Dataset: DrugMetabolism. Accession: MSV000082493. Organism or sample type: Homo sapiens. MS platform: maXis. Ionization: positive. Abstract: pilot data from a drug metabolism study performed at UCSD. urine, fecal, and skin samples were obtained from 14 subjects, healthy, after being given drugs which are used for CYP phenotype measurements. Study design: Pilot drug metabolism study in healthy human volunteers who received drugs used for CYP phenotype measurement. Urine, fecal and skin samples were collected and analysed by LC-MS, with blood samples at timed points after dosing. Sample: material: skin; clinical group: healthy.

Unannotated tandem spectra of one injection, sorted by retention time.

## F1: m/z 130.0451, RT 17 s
| m/z | rel. int. |
|---|---|
| 75.007 | 39 |
| 84.037 | 440 |
| 84.074 | 25 |
| 84.954 | 25 |
| 85.026 | 30 |
| 88.942 | 22 |
| 90.007 | 24 |
| 101.004 | 26 |
| 106.932 | 35 |
| 112.081 | 999 |
| 112.988 | 31 |
| 113.015 | 24 |
| 113.090 | 29 |
| 118.032 | 27 |
| 124.942 | 26 |
| 130.045 | 638 |

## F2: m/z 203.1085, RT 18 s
| m/z | rel. int. |
|---|---|
| 83.042 | 190 |
| 98.985 | 272 |
| 113.044 | 223 |
| 126.049 | 380 |
| 136.016 | 248 |
| 138.050 | 999 |
| 144.075 | 264 |
| 158.115 | 206 |
| 168.064 | 339 |
| 175.114 | 586 |
| 181.975 | 198 |
| 183.025 | 264 |
| 185.041 | 388 |
| 186.008 | 223 |
| 186.076 | 281 |
| 192.040 | 198 |
| 192.067 | 330 |
| 203.108 | 520 |

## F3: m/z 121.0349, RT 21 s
| m/z | rel. int. |
|---|---|
| 93.038 | 107 |
| 117.510 | 30 |
| 121.035 | 999 |

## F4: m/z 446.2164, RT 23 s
| m/z | rel. int. |
|---|---|
| 86.092 | 119 |
| 113.065 | 111 |
| 114.069 | 21 |
| 128.069 | 26 |
| 132.062 | 21 |
| 132.097 | 999 |
| 133.096 | 36 |
| 152.051 | 24 |
| 209.052 | 20 |
| 233.081 | 26 |
| 271.039 | 27 |
| 310.982 | 21 |
| 321.061 | 22 |
| 330.034 | 33 |
| 337.105 | 33 |
| 374.087 | 26 |
| 388.081 | 21 |
| 444.057 | 21 |

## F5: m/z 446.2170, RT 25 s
| m/z | rel. int. |
|---|---|
| 86.088 | 261 |
| 113.079 | 46 |
| 132.098 | 999 |
| 133.101 | 119 |
| 142.936 | 35 |
| 149.032 | 39 |
| 149.056 | 100 |
| 163.066 | 44 |
| 216.028 | 46 |
| 227.017 | 37 |
| 233.080 | 95 |
| 267.979 | 44 |
| 284.078 | 44 |
| 299.042 | 43 |
| 311.238 | 39 |
| 335.015 | 46 |
| 338.113 | 76 |
| 372.972 | 41 |

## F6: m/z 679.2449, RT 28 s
| m/z | rel. int. |
|---|---|
| 178.040 | 44 |
| 215.049 | 46 |
| 268.088 | 42 |
| 337.102 | 720 |
| 337.842 | 29 |
| 338.119 | 129 |
| 346.877 | 52 |
| 365.136 | 999 |
| 365.191 | 65 |
| 366.136 | 247 |
| 392.871 | 33 |
| 398.026 | 31 |
| 470.113 | 31 |
| 471.857 | 48 |
| 515.128 | 39 |
| 521.953 | 39 |
| 532.089 | 39 |
| 620.033 | 39 |

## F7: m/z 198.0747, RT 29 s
| m/z | rel. int. |
|---|---|
| 105.027 | 34 |
| 137.058 | 85 |
| 139.039 | 35 |
| 147.042 | 81 |
| 151.041 | 37 |
| 154.934 | 44 |
| 156.102 | 34 |
| 165.051 | 65 |
| 174.015 | 54 |
| 179.080 | 50 |
| 179.104 | 59 |
| 181.016 | 34 |
| 181.081 | 48 |
| 185.025 | 38 |
| 185.065 | 34 |
| 190.952 | 40 |
| 195.014 | 34 |
| 198.072 | 999 |

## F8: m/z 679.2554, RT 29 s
| m/z | rel. int. |
|---|---|
| 163.067 | 36 |
| 173.044 | 53 |
| 337.104 | 234 |
| 337.153 | 33 |
| 338.108 | 186 |
| 339.106 | 31 |
| 341.081 | 31 |
| 365.134 | 999 |
| 366.138 | 119 |
| 367.145 | 90 |
| 378.924 | 45 |
| 390.990 | 39 |
| 429.011 | 33 |
| 445.971 | 34 |
| 459.081 | 34 |
| 476.827 | 33 |
| 498.078 | 34 |
| 642.106 | 31 |

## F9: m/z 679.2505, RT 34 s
| m/z | rel. int. |
|---|---|
| 207.050 | 46 |
| 252.047 | 50 |
| 270.896 | 48 |
| 326.083 | 61 |
| 337.099 | 831 |
| 337.132 | 95 |
| 338.102 | 63 |
| 365.037 | 52 |
| 365.134 | 999 |
| 366.143 | 176 |
| 367.154 | 61 |
| 390.825 | 46 |
| 414.961 | 42 |
| 469.995 | 40 |
| 482.729 | 55 |
| 519.062 | 79 |
| 530.789 | 42 |
| 602.933 | 54 |

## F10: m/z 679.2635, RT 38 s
| m/z | rel. int. |
|---|---|
| 260.061 | 47 |
| 267.096 | 44 |
| 337.105 | 522 |
| 338.113 | 150 |
| 365.136 | 999 |
| 366.113 | 131 |
| 366.143 | 281 |
| 368.392 | 38 |
| 371.048 | 49 |
| 377.965 | 38 |
| 470.517 | 68 |
| 479.100 | 82 |
| 505.016 | 65 |
| 515.904 | 53 |
| 517.064 | 40 |
| 550.821 | 49 |
| 573.049 | 47 |
| 648.695 | 55 |

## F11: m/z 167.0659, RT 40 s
| m/z | rel. int. |
|---|---|
| 84.952 | 31 |
| 100.979 | 42 |
| 118.060 | 24 |
| 120.043 | 42 |
| 120.075 | 999 |
| 121.080 | 206 |
| 121.100 | 36 |
| 123.044 | 33 |
| 125.981 | 133 |
| 131.047 | 59 |
| 149.062 | 64 |
| 163.021 | 22 |
| 167.066 | 190 |

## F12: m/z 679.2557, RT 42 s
| m/z | rel. int. |
|---|---|
| 172.080 | 62 |
| 195.089 | 38 |
| 221.075 | 44 |
| 252.079 | 26 |
| 337.100 | 406 |
| 338.075 | 35 |
| 338.103 | 90 |
| 343.151 | 35 |
| 353.907 | 38 |
| 365.137 | 999 |
| 366.140 | 216 |
| 400.055 | 32 |
| 441.043 | 27 |
| 462.944 | 36 |
| 508.861 | 36 |
| 566.023 | 36 |
| 622.041 | 30 |
| 639.091 | 27 |

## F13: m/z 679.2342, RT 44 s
| m/z | rel. int. |
|---|---|
| 163.073 | 67 |
| 223.093 | 28 |
| 337.105 | 330 |
| 338.106 | 214 |
| 365.091 | 50 |
| 365.137 | 999 |
| 366.084 | 26 |
| 366.140 | 256 |
| 367.143 | 78 |
| 387.056 | 25 |
| 426.947 | 22 |
| 455.247 | 22 |
| 469.844 | 26 |
| 473.994 | 38 |
| 495.966 | 32 |
| 526.726 | 27 |
| 537.878 | 22 |
| 544.014 | 24 |

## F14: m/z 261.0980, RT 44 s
| m/z | rel. int. |
|---|---|
| 90.941 | 631 |
| 173.009 | 578 |
| 181.060 | 657 |
| 183.097 | 657 |
| 196.134 | 552 |
| 197.112 | 421 |
| 199.062 | 526 |
| 210.036 | 631 |
| 215.089 | 999 |
| 216.990 | 500 |
| 217.120 | 684 |
| 232.979 | 763 |
| 242.088 | 526 |
| 254.946 | 631 |

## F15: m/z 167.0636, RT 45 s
| m/z | rel. int. |
|---|---|
| 84.954 | 117 |
| 105.028 | 83 |
| 125.019 | 52 |
| 137.954 | 62 |
| 143.991 | 78 |
| 144.028 | 101 |
| 148.035 | 52 |
| 151.076 | 60 |
| 152.031 | 78 |
| 163.028 | 49 |
| 167.063 | 999 |

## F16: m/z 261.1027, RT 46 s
| m/z | rel. int. |
|---|---|
| 96.039 | 999 |
| 97.041 | 583 |
| 116.099 | 395 |
| 118.091 | 458 |
| 123.041 | 541 |
| 142.992 | 583 |
| 185.054 | 624 |
| 189.067 | 479 |
| 211.009 | 500 |
| 216.119 | 645 |
| 217.147 | 395 |
| 218.923 | 395 |
| 218.985 | 500 |

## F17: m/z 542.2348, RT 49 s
| m/z | rel. int. |
|---|---|
| 184.076 | 18 |
| 211.156 | 27 |
| 225.102 | 18 |
| 228.119 | 160 |
| 229.120 | 30 |
| 329.132 | 16 |
| 337.104 | 999 |
| 338.106 | 268 |
| 339.109 | 24 |
| 339.282 | 22 |
| 342.067 | 26 |
| 361.031 | 22 |
| 365.105 | 21 |
| 365.134 | 17 |
| 384.139 | 18 |
| 391.057 | 18 |
| 469.051 | 16 |
| 523.764 | 17 |

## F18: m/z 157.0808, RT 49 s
| m/z | rel. int. |
|---|---|
| 106.985 | 104 |
| 110.067 | 61 |
| 113.057 | 67 |
| 115.962 | 49 |
| 128.945 | 104 |
| 139.000 | 52 |
| 141.049 | 119 |
| 146.938 | 61 |
| 155.101 | 70 |
| 157.081 | 999 |

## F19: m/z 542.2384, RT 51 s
| m/z | rel. int. |
|---|---|
| 228.118 | 129 |
| 229.118 | 16 |
| 282.970 | 11 |
| 289.066 | 13 |
| 317.105 | 11 |
| 324.011 | 18 |
| 336.077 | 14 |
| 337.104 | 999 |
| 337.856 | 15 |
| 338.108 | 241 |
| 339.112 | 35 |
| 339.152 | 16 |
| 342.055 | 15 |
| 364.032 | 20 |
| 366.182 | 12 |
| 407.000 | 12 |
| 469.067 | 15 |
| 473.003 | 12 |

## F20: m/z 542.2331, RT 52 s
| m/z | rel. int. |
|---|---|
| 228.119 | 103 |
| 229.125 | 29 |
| 245.019 | 12 |
| 258.062 | 14 |
| 285.055 | 16 |
| 328.006 | 12 |
| 335.178 | 15 |
| 336.130 | 15 |
| 337.052 | 19 |
| 337.106 | 999 |
| 338.106 | 144 |
| 339.112 | 12 |
| 343.070 | 16 |
| 354.850 | 14 |
| 360.084 | 16 |
| 361.044 | 11 |
| 380.087 | 13 |
| 428.976 | 12 |

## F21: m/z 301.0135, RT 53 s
| m/z | rel. int. |
|---|---|
| 185.080 | 114 |
| 186.087 | 211 |
| 186.998 | 45 |
| 187.093 | 31 |
| 201.145 | 24 |
| 204.043 | 29 |
| 219.044 | 34 |
| 221.057 | 999 |
| 222.064 | 190 |
| 223.053 | 155 |
| 224.052 | 27 |
| 231.036 | 28 |
| 272.041 | 29 |
| 277.000 | 35 |
| 278.051 | 33 |
| 281.104 | 27 |
| 282.252 | 27 |
| 301.009 | 181 |

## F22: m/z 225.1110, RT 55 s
| m/z | rel. int. |
|---|---|
| 76.071 | 74 |
| 151.036 | 63 |
| 153.081 | 83 |
| 160.022 | 61 |
| 163.031 | 85 |
| 168.094 | 58 |
| 169.083 | 77 |
| 170.126 | 77 |
| 181.142 | 105 |
| 184.029 | 72 |
| 184.967 | 61 |
| 188.128 | 173 |
| 203.064 | 58 |
| 207.095 | 66 |
| 207.138 | 66 |
| 209.120 | 63 |
| 215.868 | 77 |
| 225.108 | 999 |

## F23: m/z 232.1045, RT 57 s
| m/z | rel. int. |
|---|---|
| 96.054 | 216 |
| 97.981 | 201 |
| 115.992 | 208 |
| 139.074 | 251 |
| 153.088 | 180 |
| 175.060 | 194 |
| 178.060 | 244 |
| 188.115 | 410 |
| 189.119 | 273 |
| 191.028 | 158 |
| 203.967 | 165 |
| 206.143 | 187 |
| 209.058 | 381 |
| 212.971 | 187 |
| 214.035 | 194 |
| 215.076 | 280 |
| 221.059 | 295 |
| 232.104 | 999 |

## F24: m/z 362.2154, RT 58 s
| m/z | rel. int. |
|---|---|
| 85.094 | 95 |
| 105.026 | 264 |
| 129.052 | 132 |
| 148.998 | 95 |
| 157.080 | 314 |
| 163.073 | 363 |
| 164.072 | 107 |
| 165.084 | 231 |
| 184.063 | 91 |
| 187.070 | 91 |
| 191.116 | 124 |
| 228.119 | 999 |
| 229.109 | 111 |
| 239.125 | 95 |
| 271.014 | 99 |
| 285.060 | 91 |
| 350.100 | 99 |
| 360.129 | 91 |

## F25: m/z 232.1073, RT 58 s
| m/z | rel. int. |
|---|---|
| 76.069 | 123 |
| 86.092 | 184 |
| 95.055 | 172 |
| 141.084 | 172 |
| 147.084 | 110 |
| 151.112 | 116 |
| 158.966 | 147 |
| 161.931 | 116 |
| 169.006 | 141 |
| 173.079 | 123 |
| 186.038 | 172 |
| 188.113 | 999 |
| 191.967 | 135 |
| 196.987 | 165 |
| 209.063 | 202 |
| 214.153 | 165 |
| 214.963 | 233 |
| 232.107 | 257 |

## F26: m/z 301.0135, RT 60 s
| m/z | rel. int. |
|---|---|
| 147.115 | 37 |
| 151.038 | 41 |
| 157.079 | 69 |
| 169.059 | 47 |
| 184.067 | 59 |
| 186.086 | 141 |
| 187.090 | 96 |
| 191.056 | 39 |
| 204.031 | 107 |
| 219.042 | 48 |
| 221.027 | 81 |
| 221.058 | 999 |
| 222.058 | 135 |
| 223.055 | 84 |
| 229.061 | 37 |
| 239.250 | 61 |
| 273.020 | 41 |
| 301.010 | 115 |

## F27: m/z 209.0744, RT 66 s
| m/z | rel. int. |
|---|---|
| 105.029 | 398 |
| 149.055 | 999 |
| 149.127 | 54 |
| 151.103 | 61 |
| 160.056 | 108 |
| 164.117 | 98 |
| 177.030 | 64 |
| 192.100 | 67 |
| 193.071 | 95 |
| 209.078 | 419 |

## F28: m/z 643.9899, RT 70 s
| m/z | rel. int. |
|---|---|
| 105.029 | 259 |
| 149.056 | 999 |
| 195.096 | 259 |
| 217.078 | 222 |
| 233.079 | 259 |
| 261.081 | 210 |
| 284.865 | 234 |
| 301.050 | 222 |
| 315.123 | 641 |
| 319.147 | 222 |
| 337.099 | 419 |
| 372.972 | 358 |
| 485.953 | 234 |
| 510.969 | 296 |
| 520.915 | 234 |
| 521.082 | 308 |
| 523.155 | 210 |
| 618.095 | 234 |

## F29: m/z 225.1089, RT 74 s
| m/z | rel. int. |
|---|---|
| 123.074 | 95 |
| 151.114 | 89 |
| 153.957 | 56 |
| 154.930 | 76 |
| 164.023 | 115 |
| 181.035 | 56 |
| 186.079 | 66 |
| 187.043 | 99 |
| 208.040 | 92 |
| 209.163 | 69 |
| 219.015 | 53 |
| 225.108 | 999 |

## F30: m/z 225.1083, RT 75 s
| m/z | rel. int. |
|---|---|
| 97.095 | 100 |
| 127.109 | 90 |
| 149.064 | 127 |
| 153.033 | 76 |
| 156.097 | 124 |
| 159.969 | 83 |
| 183.993 | 69 |
| 196.128 | 72 |
| 200.930 | 117 |
| 206.080 | 83 |
| 207.066 | 90 |
| 207.139 | 117 |
| 209.154 | 196 |
| 213.980 | 59 |
| 225.109 | 999 |

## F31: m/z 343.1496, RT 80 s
| m/z | rel. int. |
|---|---|
| 105.026 | 167 |
| 115.033 | 56 |
| 149.044 | 36 |
| 163.072 | 999 |
| 164.073 | 117 |
| 187.094 | 38 |
| 220.163 | 44 |
| 245.030 | 50 |
| 249.071 | 38 |
| 250.944 | 44 |
| 252.994 | 33 |
| 261.109 | 42 |
| 275.091 | 50 |
| 324.118 | 54 |
| 326.044 | 48 |
| 336.809 | 36 |
| 341.256 | 38 |

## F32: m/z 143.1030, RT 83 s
| m/z | rel. int. |
|---|---|
| 83.080 | 75 |
| 85.059 | 186 |
| 88.015 | 55 |
| 91.069 | 41 |
| 97.094 | 68 |
| 107.076 | 68 |
| 108.083 | 39 |
| 115.049 | 36 |
| 125.092 | 999 |
| 126.094 | 75 |
| 143.103 | 869 |

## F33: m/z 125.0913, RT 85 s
| m/z | rel. int. |
|---|---|
| 83.045 | 106 |
| 84.953 | 415 |
| 107.081 | 206 |
| 125.092 | 999 |

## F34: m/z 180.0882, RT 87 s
| m/z | rel. int. |
|---|---|
| 91.026 | 67 |
| 109.040 | 52 |
| 122.052 | 58 |
| 124.081 | 67 |
| 125.090 | 84 |
| 133.018 | 52 |
| 151.036 | 61 |
| 153.058 | 52 |
| 157.050 | 55 |
| 159.073 | 78 |
| 159.959 | 93 |
| 162.079 | 136 |
| 164.066 | 58 |
| 166.051 | 70 |
| 167.058 | 75 |
| 171.009 | 72 |
| 171.083 | 842 |
| 180.087 | 999 |

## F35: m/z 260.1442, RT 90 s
| m/z | rel. int. |
|---|---|
| 85.058 | 100 |
| 125.092 | 63 |
| 143.104 | 441 |
| 144.108 | 63 |
| 162.081 | 166 |
| 165.984 | 144 |
| 171.083 | 348 |
| 176.892 | 63 |
| 180.088 | 999 |
| 181.090 | 97 |
| 199.063 | 150 |
| 212.868 | 88 |
| 231.073 | 81 |
| 233.024 | 103 |
| 241.028 | 72 |
| 242.085 | 66 |
| 243.031 | 103 |
| 249.062 | 97 |

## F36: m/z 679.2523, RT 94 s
| m/z | rel. int. |
|---|---|
| 81.063 | 31 |
| 165.018 | 40 |
| 183.100 | 57 |
| 217.073 | 41 |
| 309.042 | 35 |
| 337.104 | 470 |
| 338.101 | 123 |
| 341.052 | 34 |
| 346.976 | 31 |
| 365.135 | 999 |
| 366.139 | 228 |
| 367.131 | 41 |
| 407.031 | 29 |
| 438.834 | 43 |
| 459.011 | 34 |
| 515.513 | 32 |
| 539.146 | 40 |
| 559.340 | 43 |

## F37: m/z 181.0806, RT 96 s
| m/z | rel. int. |
|---|---|
| 105.034 | 198 |
| 113.960 | 207 |
| 153.054 | 146 |
| 157.974 | 233 |
| 159.965 | 663 |
| 162.079 | 164 |
| 165.080 | 172 |
| 181.082 | 999 |

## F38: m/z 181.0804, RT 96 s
| m/z | rel. int. |
|---|---|
| 87.038 | 37 |
| 90.941 | 45 |
| 95.040 | 34 |
| 105.027 | 39 |
| 109.040 | 82 |
| 120.900 | 42 |
| 124.947 | 28 |
| 131.966 | 34 |
| 141.955 | 97 |
| 154.085 | 37 |
| 157.967 | 70 |
| 159.967 | 246 |
| 165.061 | 35 |
| 166.058 | 79 |
| 167.065 | 55 |
| 181.080 | 999 |

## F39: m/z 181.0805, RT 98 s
| m/z | rel. int. |
|---|---|
| 84.956 | 55 |
| 90.942 | 26 |
| 121.098 | 27 |
| 123.077 | 41 |
| 136.970 | 24 |
| 137.052 | 21 |
| 141.091 | 41 |
| 141.955 | 80 |
| 155.982 | 40 |
| 157.972 | 41 |
| 159.966 | 107 |
| 163.061 | 28 |
| 172.078 | 32 |
| 175.046 | 36 |
| 181.081 | 999 |

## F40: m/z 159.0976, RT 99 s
| m/z | rel. int. |
|---|---|
| 85.023 | 60 |
| 97.045 | 126 |
| 97.059 | 314 |
| 99.072 | 76 |
| 105.028 | 82 |
| 106.981 | 49 |
| 114.123 | 55 |
| 123.090 | 60 |
| 124.998 | 191 |
| 128.945 | 63 |
| 133.010 | 85 |
| 141.087 | 999 |
| 146.963 | 136 |
| 148.056 | 74 |
| 148.991 | 55 |

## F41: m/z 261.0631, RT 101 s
| m/z | rel. int. |
|---|---|
| 132.099 | 363 |
| 143.101 | 999 |
| 203.054 | 291 |
| 213.969 | 309 |
| 229.952 | 436 |
| 244.151 | 345 |
| 245.071 | 418 |

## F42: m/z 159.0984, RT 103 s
| m/z | rel. int. |
|---|---|
| 81.065 | 102 |
| 88.926 | 44 |
| 95.079 | 83 |
| 97.059 | 190 |
| 99.076 | 50 |
| 112.078 | 80 |
| 117.957 | 75 |
| 125.947 | 52 |
| 128.976 | 47 |
| 135.939 | 63 |
| 138.040 | 77 |
| 141.088 | 999 |
| 142.957 | 88 |
| 142.999 | 69 |
| 143.101 | 63 |
| 146.956 | 61 |
| 159.097 | 135 |

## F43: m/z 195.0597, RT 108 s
| m/z | rel. int. |
|---|---|
| 97.984 | 67 |
| 125.054 | 67 |
| 150.093 | 134 |
| 154.052 | 80 |
| 166.992 | 84 |
| 171.058 | 74 |
| 191.050 | 64 |
| 195.060 | 999 |

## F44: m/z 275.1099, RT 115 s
| m/z | rel. int. |
|---|---|
| 83.043 | 85 |
| 105.030 | 79 |
| 107.065 | 79 |
| 165.089 | 67 |
| 170.923 | 70 |
| 184.036 | 91 |
| 215.015 | 70 |
| 217.086 | 79 |
| 228.158 | 88 |
| 231.029 | 88 |
| 239.163 | 59 |
| 245.040 | 73 |
| 253.004 | 62 |
| 258.084 | 59 |
| 259.117 | 97 |
| 265.078 | 103 |
| 269.072 | 59 |
| 275.110 | 999 |

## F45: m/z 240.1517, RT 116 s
| m/z | rel. int. |
|---|---|
| 89.053 | 597 |
| 123.078 | 96 |
| 125.098 | 67 |
| 133.080 | 999 |
| 141.051 | 77 |
| 149.060 | 115 |
| 151.101 | 137 |
| 163.020 | 80 |
| 163.070 | 373 |
| 167.042 | 70 |
| 177.108 | 67 |
| 178.110 | 77 |
| 181.050 | 179 |
| 222.152 | 93 |
| 223.076 | 70 |
| 224.121 | 73 |
| 225.059 | 83 |
| 240.150 | 67 |

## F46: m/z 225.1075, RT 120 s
| m/z | rel. int. |
|---|---|
| 149.094 | 23 |
| 151.073 | 30 |
| 154.930 | 27 |
| 164.983 | 26 |
| 177.023 | 39 |
| 180.113 | 24 |
| 190.049 | 22 |
| 196.079 | 36 |
| 206.087 | 28 |
| 207.099 | 115 |
| 207.135 | 23 |
| 208.027 | 27 |
| 209.081 | 37 |
| 209.173 | 26 |
| 213.970 | 22 |
| 217.083 | 21 |
| 223.007 | 27 |
| 225.108 | 999 |

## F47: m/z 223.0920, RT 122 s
| m/z | rel. int. |
|---|---|
| 105.068 | 32 |
| 138.041 | 32 |
| 154.023 | 42 |
| 161.053 | 38 |
| 165.086 | 35 |
| 177.011 | 29 |
| 177.132 | 21 |
| 179.026 | 34 |
| 195.047 | 35 |
| 207.106 | 26 |
| 207.140 | 37 |
| 209.098 | 26 |
| 215.010 | 21 |
| 223.090 | 999 |

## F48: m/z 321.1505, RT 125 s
| m/z | rel. int. |
|---|---|
| 95.033 | 23 |
| 118.917 | 25 |
| 153.034 | 26 |
| 170.988 | 38 |
| 193.046 | 26 |
| 198.006 | 24 |
| 216.034 | 23 |
| 233.067 | 43 |
| 245.020 | 27 |
| 249.073 | 23 |
| 264.117 | 25 |
| 278.931 | 28 |
| 279.030 | 35 |
| 303.141 | 377 |
| 305.150 | 37 |
| 319.100 | 23 |
| 319.145 | 69 |
| 321.151 | 999 |

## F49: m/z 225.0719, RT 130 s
| m/z | rel. int. |
|---|---|
| 79.047 | 62 |
| 99.032 | 72 |
| 111.077 | 75 |
| 123.065 | 67 |
| 141.039 | 59 |
| 149.048 | 57 |
| 150.035 | 129 |
| 151.113 | 54 |
| 167.046 | 106 |
| 178.104 | 65 |
| 191.113 | 72 |
| 198.012 | 59 |
| 207.069 | 67 |
| 207.137 | 67 |
| 209.151 | 59 |
| 213.041 | 83 |
| 214.028 | 83 |
| 225.073 | 999 |

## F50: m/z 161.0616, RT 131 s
| m/z | rel. int. |
|---|---|
| 81.065 | 18 |
| 90.940 | 26 |
| 97.060 | 22 |
| 125.052 | 38 |
| 126.034 | 21 |
| 129.034 | 19 |
| 138.041 | 43 |
| 139.048 | 125 |
| 147.042 | 27 |
| 161.062 | 999 |

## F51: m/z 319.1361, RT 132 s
| m/z | rel. int. |
|---|---|
| 99.035 | 36 |
| 110.064 | 34 |
| 141.090 | 32 |
| 149.053 | 32 |
| 153.044 | 28 |
| 158.053 | 45 |
| 159.084 | 46 |
| 175.056 | 34 |
| 188.966 | 31 |
| 224.996 | 31 |
| 258.150 | 28 |
| 263.164 | 28 |
| 275.027 | 33 |
| 280.133 | 36 |
| 281.127 | 38 |
| 303.131 | 38 |
| 317.119 | 132 |
| 319.135 | 999 |

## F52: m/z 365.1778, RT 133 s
| m/z | rel. int. |
|---|---|
| 109.019 | 27 |
| 113.058 | 24 |
| 123.044 | 28 |
| 164.086 | 23 |
| 167.066 | 32 |
| 181.051 | 38 |
| 182.065 | 27 |
| 195.090 | 26 |
| 199.153 | 23 |
| 216.062 | 30 |
| 270.088 | 23 |
| 280.009 | 30 |
| 315.166 | 28 |
| 321.118 | 35 |
| 347.068 | 26 |
| 347.168 | 387 |
| 363.163 | 27 |
| 365.177 | 999 |

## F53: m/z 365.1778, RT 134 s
| m/z | rel. int. |
|---|---|
| 182.050 | 55 |
| 183.050 | 19 |
| 185.084 | 21 |
| 193.080 | 21 |
| 199.093 | 21 |
| 212.113 | 19 |
| 229.094 | 23 |
| 234.991 | 19 |
| 243.095 | 29 |
| 251.078 | 28 |
| 262.156 | 20 |
| 264.093 | 29 |
| 319.082 | 22 |
| 324.196 | 23 |
| 347.168 | 195 |
| 348.174 | 23 |
| 363.168 | 87 |
| 365.179 | 999 |

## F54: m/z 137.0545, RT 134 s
| m/z | rel. int. |
|---|---|
| 108.052 | 47 |
| 109.099 | 49 |
| 137.055 | 999 |

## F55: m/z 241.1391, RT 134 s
| m/z | rel. int. |
|---|---|
| 123.082 | 56 |
| 148.075 | 63 |
| 151.103 | 56 |
| 158.965 | 54 |
| 164.079 | 146 |
| 178.130 | 66 |
| 180.033 | 76 |
| 181.120 | 61 |
| 201.036 | 85 |
| 205.089 | 73 |
| 207.134 | 54 |
| 215.008 | 71 |
| 217.077 | 58 |
| 219.019 | 88 |
| 223.128 | 78 |
| 233.099 | 90 |
| 235.053 | 97 |
| 241.141 | 999 |

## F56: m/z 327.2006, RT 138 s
| m/z | rel. int. |
|---|---|
| 89.054 | 631 |
| 90.057 | 55 |
| 107.064 | 49 |
| 130.085 | 49 |
| 133.081 | 828 |
| 134.081 | 87 |
| 149.087 | 52 |
| 177.108 | 454 |
| 178.113 | 130 |
| 189.123 | 59 |
| 217.087 | 51 |
| 229.068 | 43 |
| 239.154 | 97 |
| 283.098 | 47 |
| 283.179 | 84 |
| 325.137 | 46 |
| 325.170 | 42 |
| 327.201 | 999 |

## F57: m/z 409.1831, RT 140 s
| m/z | rel. int. |
|---|---|
| 123.080 | 23 |
| 219.028 | 25 |
| 227.079 | 21 |
| 233.107 | 27 |
| 252.077 | 25 |
| 314.088 | 27 |
| 317.101 | 24 |
| 335.070 | 22 |
| 345.059 | 25 |
| 361.203 | 32 |
| 391.191 | 138 |
| 392.204 | 63 |
| 393.136 | 27 |
| 393.174 | 28 |
| 406.669 | 23 |
| 407.132 | 33 |
| 407.189 | 75 |
| 409.184 | 999 |

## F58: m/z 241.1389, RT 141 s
| m/z | rel. int. |
|---|---|
| 106.033 | 41 |
| 110.092 | 43 |
| 117.065 | 46 |
| 123.068 | 38 |
| 139.063 | 49 |
| 153.046 | 46 |
| 161.129 | 43 |
| 169.083 | 51 |
| 171.006 | 41 |
| 189.093 | 38 |
| 192.073 | 51 |
| 195.091 | 41 |
| 205.162 | 55 |
| 218.097 | 51 |
| 222.074 | 80 |
| 222.193 | 47 |
| 223.104 | 57 |
| 241.140 | 999 |

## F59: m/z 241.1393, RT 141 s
| m/z | rel. int. |
|---|---|
| 111.077 | 44 |
| 123.075 | 38 |
| 126.050 | 538 |
| 132.099 | 48 |
| 137.128 | 40 |
| 163.071 | 61 |
| 173.127 | 45 |
| 179.137 | 44 |
| 181.070 | 57 |
| 189.125 | 37 |
| 195.102 | 48 |
| 197.125 | 55 |
| 198.082 | 62 |
| 205.121 | 47 |
| 211.132 | 41 |
| 223.105 | 81 |
| 223.131 | 57 |
| 241.138 | 999 |

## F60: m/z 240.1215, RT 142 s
| m/z | rel. int. |
|---|---|
| 95.041 | 67 |
| 97.018 | 52 |
| 111.078 | 50 |
| 112.041 | 50 |
| 126.046 | 111 |
| 127.034 | 88 |
| 133.101 | 90 |
| 150.060 | 58 |
| 161.110 | 50 |
| 163.061 | 52 |
| 163.075 | 52 |
| 175.062 | 56 |
| 177.102 | 58 |
| 179.141 | 58 |
| 180.140 | 63 |
| 221.080 | 88 |
| 223.109 | 85 |
| 240.120 | 999 |
